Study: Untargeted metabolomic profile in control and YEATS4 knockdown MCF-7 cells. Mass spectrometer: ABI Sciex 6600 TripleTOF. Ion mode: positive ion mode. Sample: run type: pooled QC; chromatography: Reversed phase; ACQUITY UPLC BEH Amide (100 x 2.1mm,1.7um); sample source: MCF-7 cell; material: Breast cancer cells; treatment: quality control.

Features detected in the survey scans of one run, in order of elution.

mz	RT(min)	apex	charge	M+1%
874.489	6.91	7.0e3	1	43
437.745	6.91	5.5e3	-	-
448.230	6.91	3.8e3	-	-
231.106	6.91	1.7e3	-	-
419.205	6.91	1.6e3	-	-
460.256	6.92	1.3e4	1	31
1010.173	6.92	2.9e3	-	-
995.026	6.92	2.2e3	-	-
363.213	6.92	2.1e3	-	-
310.100	6.93	1.1e4	-	-
195.010	6.93	5.1e3	-	-
988.196	6.93	4.7e3	1	38
497.076	6.93	4.1e3	-	-
268.113	6.93	2.8e3	-	-
347.038	6.94	1.5e4	-	-
649.105	6.94	1.2e4	1	21
97.031	6.94	9.8e3	-	-
216.022	6.94	8.4e3	-	-
875.189	6.94	4.7e3	1	34
671.088	6.94	4.4e3	-	-
558.082	6.94	4.1e3	-	-
227.075	6.94	3.3e3	-	-
363.005	6.94	2.8e3	-	-
821.138	6.94	2.6e3	3	119
407.790	6.94	2.4e3	-	-
390.212	6.94	1.9e3	-	-
458.099	6.94	1.9e3	-	-
261.164	6.94	1.8e3	-	-
180.094	6.96	1.2e4	-	-
511.116	6.96	1.1e4	1	16
114.069	6.96	1.0e4	-	-
132.080	6.96	9.8e3	-	-
315.071	6.96	8.5e3	1	11
536.100	6.96	8.4e3	-	-
290.031	6.96	6.3e3	-	-
519.146	6.96	5.8e3	1	21
194.039	6.96	5.4e3	-	-
813.183	6.96	3.7e3	-	-
619.097	6.96	2.8e3	-	-
90.057	6.96	2.0e3	-	-
498.762	6.96	1.8e3	-	-
196.080	6.96	1.7e3	-	-
264.049	6.97	6.5e3	-	-
360.075	6.97	5.9e3	-	-
538.137	6.97	4.9e3	-	-
516.154	6.97	4.1e3	-	-
637.165	6.97	3.7e3	-	-
314.096	6.97	3.5e3	-	-
983.025	6.97	2.7e3	2	89
579.327	6.97	2.7e3	2	62
571.160	6.97	1.8e3	-	-
502.274	6.97	1.8e3	2	37
343.067	6.98	1.6e4	1	15
420.179	6.98	1.3e4	1	18
287.098	6.98	1.2e4	-	-
631.195	6.98	1.2e4	-	-
729.074	6.98	1.0e4	1	21
158.050	6.98	8.9e3	-	-
274.101	6.98	8.8e3	-	-
269.087	6.98	6.7e3	-	-
292.113	6.98	5.5e3	-	-
535.246	6.98	3.7e3	-	-
241.090	6.98	2.9e3	-	-
857.975	6.98	2.6e3	-	-
1055.214	6.98	2.2e3	-	-
612.206	6.98	2.1e3	-	-
914.162	6.98	1.9e3	-	-
746.102	6.98	1.8e3	-	-
890.149	6.98	1.6e3	-	-
589.068	6.99	1.4e4	-	-
809.047	6.99	4.6e3	-	-
546.224	6.99	4.6e3	1	19
605.035	6.99	3.9e3	-	-
913.116	6.99	3.1e3	-	-
244.144	6.99	2.6e3	-	-
857.728	6.99	2.0e3	-	-
891.136	6.99	2.0e3	-	-
479.264	7.00	1.3e4	1	22
303.597	7.00	5.2e3	-	-
459.190	7.00	4.2e3	-	-
961.524	7.00	4.1e3	1	43
507.300	7.00	3.1e3	2	52
855.457	7.00	2.8e3	1	45
635.334	7.00	1.7e3	2	59
138.059	7.01	4.6e3	-	-
631.816	7.01	1.9e3	2	71
345.084	7.03	8.6e3	-	-
186.082	7.03	8.5e3	1	9
590.143	7.03	7.7e3	1	22
342.179	7.03	5.9e3	-	-
144.070	7.03	4.5e3	-	-
140.006	7.03	2.6e3	-	-
771.136	7.03	1.9e3	-	-
532.304	7.03	1.8e3	-	-
508.190	7.04	1.0e4	-	-
238.046	7.04	6.1e3	-	-
339.109	7.04	5.1e3	-	-
661.862	7.04	4.4e3	2	44
346.059	7.04	4.3e3	-	-
881.811	7.04	3.0e3	3	140
661.614	7.04	2.9e3	2	112
457.209	7.04	1.8e3	-	-
416.230	7.05	7.4e3	1	19
564.325	7.05	6.8e3	2	62
313.076	7.05	5.9e3	-	-
589.305	7.05	5.6e3	-	-
291.093	7.05	5.1e3	-	-
275.182	7.05	5.0e3	-	-
361.092	7.05	2.8e3	-	-
95.062	7.05	1.8e3	-	-
128.074	7.05	1.6e3	-	-
647.387	7.06	3.5e3	1	35
1127.646	7.06	3.3e3	1	59
93.047	7.06	3.2e3	-	-
137.049	7.06	2.4e3	-	-
517.270	7.06	1.9e3	1	41
575.315	7.06	1.8e3	2	41
343.247	7.08	1.2e4	1	20
818.414	7.08	8.1e3	2	84
757.120	7.08	5.5e3	-	-
264.111	7.08	3.5e3	-	-
401.229	7.08	2.5e3	-	-
1184.571	7.08	2.2e3	-	-
545.326	7.08	1.8e3	-	-
134.031	7.09	1.4e4	-	-
330.086	7.09	1.3e4	1	13
98.978	7.09	6.6e3	-	-
1187.112	7.09	4.7e3	2	141
400.245	7.09	4.5e3	-	-
83.062	7.09	4.1e3	-	-
366.112	7.09	4.1e3	-	-
1198.103	7.09	3.6e3	2	129
387.213	7.09	3.1e3	1	25
88.024	7.09	2.7e3	-	-
358.135	7.09	2.6e3	-	-
261.039	7.09	2.5e3	-	-
1103.396	7.09	2.3e3	2	76
1103.647	7.09	2.3e3	2	68
599.813	7.09	2.2e3	1	30
437.150	7.09	1.9e3	-	-
359.207	7.09	1.8e3	-	-
289.173	7.09	1.8e3	-	-
318.214	7.09	1.7e3	-	-
245.066	7.10	1.2e4	1	9
306.087	7.10	1.1e4	1	16
586.261	7.10	1.1e4	-	-
324.058	7.10	7.7e3	-	-
374.229	7.10	3.3e3	-	-
420.178	7.10	3.3e3	-	-
168.071	7.10	3.2e3	-	-
1005.507	7.10	2.9e3	3	113
328.070	7.10	2.5e3	-	-
928.569	7.10	2.3e3	2	116
266.052	7.10	2.2e3	-	-
244.174	7.10	2.0e3	-	-
307.096	7.10	1.8e3	-	-
302.075	7.12	1.2e4	1	10
124.090	7.12	1.0e4	-	-
1189.703	7.12	6.3e3	2	130
793.467	7.12	5.8e3	3	115
604.327	7.12	3.6e3	1	33
800.798	7.12	3.2e3	3	114
378.074	7.12	2.8e3	-	-
281.000	7.12	1.8e3	-	-
175.125	7.13	5.1e3	-	-
692.359	7.13	4.0e3	2	76
651.395	7.13	3.9e3	2	78
160.047	7.13	2.0e3	-	-
461.217	7.13	1.8e3	-	-
527.178	7.14	6.2e3	1	22
762.426	7.14	2.4e3	-	-
315.184	7.14	2.4e3	-	-
560.300	7.16	1.5e4	1	26
590.113	7.16	1.2e4	-	-
272.181	7.16	7.6e3	1	17
246.190	7.16	6.3e3	-	-
522.223	7.16	4.0e3	1	26
349.197	7.16	3.1e3	-	-
279.005	7.16	3.1e3	-	-
727.354	7.16	3.1e3	-	-
443.310	7.16	2.9e3	-	-
475.227	7.16	2.4e3	-	-
373.223	7.16	1.9e3	-	-
280.654	7.17	5.2e3	2	19
319.172	7.17	3.3e3	-	-
661.352	7.17	3.2e3	1	33
822.394	7.17	3.2e3	-	-
576.250	7.17	2.1e3	-	-
331.179	7.19	7.2e3	-	-
1133.492	7.19	5.8e3	-	-
554.267	7.19	4.4e3	1	27
989.927	7.19	3.9e3	2	61
1133.351	7.19	3.0e3	-	-
989.801	7.19	2.8e3	2	124
290.156	7.19	2.8e3	-	-
1137.485	7.19	2.6e3	-	-
1137.203	7.19	2.1e3	-	-
473.167	7.19	1.6e3	-	-
98.987	7.20	1.3e4	-	-
72.083	7.20	1.1e4	-	-
